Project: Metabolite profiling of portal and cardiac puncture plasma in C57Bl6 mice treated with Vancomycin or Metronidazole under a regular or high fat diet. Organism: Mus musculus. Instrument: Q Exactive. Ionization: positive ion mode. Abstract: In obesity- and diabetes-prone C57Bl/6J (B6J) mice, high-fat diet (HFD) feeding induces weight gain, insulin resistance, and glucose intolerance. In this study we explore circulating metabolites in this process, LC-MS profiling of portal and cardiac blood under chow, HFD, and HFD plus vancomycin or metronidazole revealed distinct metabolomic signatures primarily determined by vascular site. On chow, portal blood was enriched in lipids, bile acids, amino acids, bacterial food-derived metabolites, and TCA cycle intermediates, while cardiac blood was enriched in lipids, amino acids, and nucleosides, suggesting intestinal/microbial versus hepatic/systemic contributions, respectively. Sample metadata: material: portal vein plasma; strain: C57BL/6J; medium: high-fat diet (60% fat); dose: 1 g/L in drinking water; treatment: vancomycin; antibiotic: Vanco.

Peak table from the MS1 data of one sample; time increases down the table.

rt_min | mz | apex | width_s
1.01 | 154.049 | 1.7e5 | 6
1.02 | 396.785 | 2.0e5 | 6
1.02 | 266.031 | 1.9e5 | 7
1.05 | 74.096 | 9.5e5 | 29
1.05 | 171.148 | 6.4e5 | 7
1.06 | 211.111 | 4.4e5 | 6
1.08 | 250.036 | 3.0e5 | 6
1.10 | 151.096 | 1.9e6 | 58
1.10 | 369.349 | 1.6e6 | 5
1.10 | 250.986 | 1.4e6 | 16
1.13 | 136.021 | 1.5e5 | 80
1.19 | 196.125 | 2.1e5 | 68
1.19 | 163.132 | 9.2e5 | 8
1.19 | 171.148 | 6.2e5 | 3
1.19 | 130.060 | 5.0e5 | 16
1.19 | 519.012 | 2.8e5 | 2
1.19 | 473.954 | 2.6e5 | 3
1.20 | 79.021 | 8.8e5 | 1
1.20 | 241.002 | 6.5e5 | 6
1.20 | 100.075 | 2.2e5 | 18
1.21 | 144.981 | 4.3e5 | 7
1.21 | 146.979 | 2.5e5 | 8
1.22 | 79.021 | 8.9e5 | 1
1.23 | 195.122 | 2.6e6 | 74
1.23 | 79.021 | 9.1e5 | 3
1.23 | 168.122 | 4.0e5 | 54
1.25 | 212.148 | 1.9e5 | 74
1.26 | 171.148 | 5.8e5 | 1
1.26 | 114.091 | 2.3e5 | 2
1.31 | 296.043 | 6.0e5 | 6
1.31 | 114.091 | 2.4e5 | 6
1.31 | 173.077 | 2.1e5 | 13
1.32 | 130.060 | 5.5e5 | 6
1.32 | 83.060 | 2.2e5 | 26
1.32 | 85.039 | 2.8e5 | 55
1.33 | 130.060 | 5.5e5 | 6
1.34 | 163.132 | 8.1e5 | 2
1.34 | 217.103 | 2.6e5 | 7
1.36 | 504.792 | 1.8e5 | 6
1.37 | 312.885 | 5.6e5 | 6
1.38 | 140.106 | 2.4e5 | 65
1.38 | 310.887 | 6.1e5 | 6
1.38 | 116.984 | 5.6e5 | 6
1.38 | 506.790 | 3.2e5 | 6
1.38 | 508.788 | 3.0e5 | 6
1.38 | 100.075 | 2.2e5 | 2
1.38 | 308.890 | 2.1e5 | 6
1.38 | 314.883 | 1.9e5 | 6
1.38 | 409.837 | 1.7e5 | 6
1.38 | 510.786 | 1.6e5 | 6
1.39 | 114.986 | 5.5e5 | 6
1.39 | 114.091 | 2.1e5 | 2
1.41 | 100.075 | 2.1e5 | 12
1.42 | 163.132 | 8.3e5 | 4
1.42 | 239.147 | 9.4e5 | 75
1.42 | 171.148 | 5.5e5 | 2
1.42 | 256.174 | 3.9e5 | 75
1.42 | 283.173 | 1.9e5 | 77
1.43 | 86.096 | 2.9e5 | 5
1.45 | 240.179 | 1.6e5 | 4
1.50 | 772.266 | 1.9e5 | 4
1.50 | 135.116 | 4.9e5 | 2
1.50 | 76.732 | 3.5e5 | 3
1.50 | 696.588 | 2.5e5 | 4
1.50 | 369.368 | 2.1e5 | 2
1.50 | 768.570 | 2.1e5 | 4
1.50 | 706.607 | 2.0e5 | 5
1.50 | 79.400 | 1.9e5 | 6
1.51 | 76.733 | 5.3e5 | 5
1.51 | 311.219 | 2.1e5 | 5
1.51 | 369.317 | 1.6e5 | 8
1.52 | 303.229 | 1.7e5 | 5
1.52 | 295.224 | 7.7e5 | 5
1.52 | 369.373 | 3.7e5 | 9
1.52 | 76.845 | 3.0e5 | 7
1.52 | 293.209 | 2.5e5 | 5
1.53 | 367.333 | 8.3e5 | 7
1.53 | 776.224 | 5.9e5 | 3
1.53 | 147.116 | 4.8e5 | 8
1.53 | 369.324 | 4.6e5 | 7
1.53 | 688.596 | 4.5e5 | 6
1.53 | 383.328 | 4.0e5 | 9
1.53 | 149.132 | 3.7e5 | 10
1.53 | 515.410 | 3.7e5 | 3
1.53 | 319.224 | 3.1e5 | 5
1.53 | 664.597 | 2.3e5 | 8
1.53 | 684.196 | 2.3e5 | 4
1.53 | 277.214 | 2.2e5 | 12
1.53 | 305.245 | 2.1e5 | 8
1.53 | 685.197 | 1.9e5 | 3
1.53 | 76.843 | 1.7e5 | 7
1.53 | 682.534 | 1.7e5 | 4
1.53 | 516.424 | 1.6e5 | 4
1.53 | 687.565 | 1.6e5 | 4
1.53 | 532.436 | 8.1e5 | 4
1.53 | 658.536 | 6.8e5 | 4
1.53 | 610.179 | 4.9e5 | 4
1.53 | 243.209 | 4.5e5 | 7
1.53 | 660.551 | 4.1e5 | 4
1.54 | 708.505 | 3.5e5 | 3
1.54 | 698.493 | 2.3e5 | 4
1.54 | 92.335 | 1.8e5 | 7
1.54 | 662.566 | 1.7e5 | 5
1.54 | 758.214 | 1.6e5 | 4
1.54 | 219.173 | 1.6e6 | 4
1.54 | 702.206 | 8.5e5 | 4
1.54 | 636.551 | 3.8e5 | 4
1.54 | 339.287 | 2.0e5 | 5
1.54 | 699.499 | 1.9e5 | 4
1.54 | 621.305 | 2.0e6 | 5
1.54 | 680.474 | 1.7e6 | 4
1.54 | 666.363 | 4.9e5 | 3
1.54 | 698.603 | 3.0e5 | 4
1.54 | 610.535 | 2.3e5 | 3
1.54 | 638.566 | 2.1e5 | 4
1.54 | 344.225 | 1.7e5 | 77
1.55 | 536.162 | 8.0e5 | 4
1.55 | 634.535 | 3.3e5 | 4
1.55 | 626.210 | 1.6e5 | 4
1.55 | 259.240 | 1.6e5 | 7
1.56 | 628.189 | 1.0e6 | 3
1.56 | 119.085 | 6.2e5 | 2
1.56 | 337.271 | 1.7e5 | 4
1.57 | 554.172 | 9.2e5 | 3
1.57 | 656.333 | 5.9e5 | 5
1.57 | 447.344 | 4.4e5 | 5
1.58 | 371.098 | 1.4e6 | 5
1.58 | 223.062 | 6.5e5 | 5
1.58 | 391.281 | 1.2e6 | 4
1.58 | 72.701 | 2.6e5 | 5
1.58 | 409.181 | 1.9e5 | 3
1.59 | 682.357 | 6.5e5 | 5
1.59 | 202.016 | 6.0e5 | 3
1.59 | 363.250 | 4.8e5 | 3
1.59 | 300.199 | 4.3e5 | 77
1.59 | 419.313 | 3.7e5 | 5
1.59 | 248.021 | 3.4e5 | 3
1.59 | 371.313 | 2.4e5 | 6
1.59 | 475.375 | 5.0e5 | 4
1.59 | 463.128 | 4.4e5 | 3
1.59 | 423.344 | 3.5e5 | 5
1.59 | 307.115 | 2.1e5 | 4
1.59 | 480.154 | 2.0e5 | 4
1.60 | 745.509 | 5.2e5 | 4
1.60 | 297.080 | 4.0e5 | 4
1.60 | 377.226 | 3.6e5 | 4
1.60 | 445.117 | 3.0e5 | 6
1.60 | 165.090 | 2.9e5 | 8
1.60 | 411.177 | 2.6e5 | 4
1.60 | 393.203 | 2.4e5 | 5
1.60 | 190.070 | 2.1e5 | 3
1.60 | 473.315 | 1.7e5 | 2
1.60 | 427.354 | 1.6e5 | 5
1.60 | 636.442 | 1.6e5 | 5
1.60 | 167.055 | 1.5e5 | 3
1.60 | 107.341 | 1.5e5 | 4
1.60 | 576.328 | 1.7e6 | 4
1.60 | 407.349 | 2.4e5 | 3
1.61 | 420.329 | 9.7e5 | 4
1.61 | 461.396 | 2.9e5 | 4
1.61 | 403.230 | 7.8e5 | 3
1.61 | 460.360 | 4.3e5 | 3
1.61 | 353.118 | 3.3e5 | 3
1.61 | 474.376 | 2.4e5 | 4
1.61 | 447.381 | 2.1e5 | 6
1.61 | 788.280 | 1.9e5 | 4
1.61 | 564.292 | 1.6e5 | 4
1.61 | 695.567 | 1.6e5 | 6
1.62 | 172.114 | 1.1e6 | 5
1.62 | 446.345 | 4.4e5 | 3
1.62 | 431.350 | 4.3e5 | 3
1.62 | 397.292 | 4.1e5 | 3
1.62 | 732.483 | 3.2e5 | 3
1.62 | 405.370 | 2.3e5 | 4
1.62 | 461.361 | 2.2e5 | 6
1.62 | 488.391 | 1.8e5 | 5
1.62 | 127.111 | 1.6e5 | 4
1.62 | 329.157 | 1.6e5 | 4
1.62 | 415.303 | 2.0e6 | 3
1.62 | 279.230 | 5.7e5 | 8
1.62 | 723.422 | 2.8e5 | 3
1.62 | 251.199 | 2.3e5 | 5
1.62 | 130.060 | 2.3e5 | 4
1.62 | 437.284 | 1.8e5 | 3
1.62 | 584.248 | 1.7e5 | 3
1.62 | 432.329 | 2.2e6 | 3
1.62 | 144.981 | 6.4e5 | 1
1.62 | 532.382 | 4.3e5 | 3
1.62 | 413.287 | 4.2e5 | 4
1.62 | 204.086 | 4.2e5 | 7
1.62 | 489.208 | 3.0e5 | 3
1.62 | 146.979 | 2.9e5 | 3
1.62 | 280.160 | 2.3e5 | 3
1.62 | 217.103 | 2.0e5 | 3
1.63 | 182.080 | 1.1e6 | 3
1.63 | 512.283 | 7.0e5 | 2
1.63 | 418.313 | 5.2e5 | 3
1.63 | 281.245 | 4.7e5 | 6
1.63 | 74.096 | 4.2e5 | 9
1.63 | 534.265 | 2.1e5 | 2
